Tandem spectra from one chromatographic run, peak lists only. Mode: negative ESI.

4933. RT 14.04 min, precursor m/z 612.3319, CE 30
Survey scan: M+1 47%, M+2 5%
327.2333:1000
537.0552:872
55.9923:803
108.9728:798
70.0144:688

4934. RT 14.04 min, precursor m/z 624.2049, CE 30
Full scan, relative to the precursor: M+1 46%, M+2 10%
541.3664:1000
217.0019:997
356.1520:867
83.0078:792

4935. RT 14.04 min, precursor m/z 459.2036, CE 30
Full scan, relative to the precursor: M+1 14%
403.4637:1000
186.6174:852
64.3101:782
142.3581:779
63.4513:771
191.9864:763
68.0756:755
50.7190:674
60.5352:644

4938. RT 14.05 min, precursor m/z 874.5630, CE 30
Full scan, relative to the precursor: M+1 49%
525.3011:1000
653.5673:971
82.9785:667

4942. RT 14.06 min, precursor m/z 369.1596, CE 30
340.9828:1000
284.3080:941
74.9336:838
63.0431:731
53.0163:717
58.8903:716

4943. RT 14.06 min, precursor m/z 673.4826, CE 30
543.3062:1000
356.1904:973
632.7852:923
210.2113:907
71.0929:827
411.4677:824
124.1246:782
100.9352:702

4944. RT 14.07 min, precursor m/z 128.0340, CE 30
109.4478:1000
125.0236:916
105.9555:907
74.5885:828
54.7217:791

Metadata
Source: Mus musculus
MS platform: Thermo Q Exactive Orbitrap
Method: negative mode
Time: day 21 after surgery
Material: kidney
Strain: C57BL/6
Treatment: sham surgery
Title: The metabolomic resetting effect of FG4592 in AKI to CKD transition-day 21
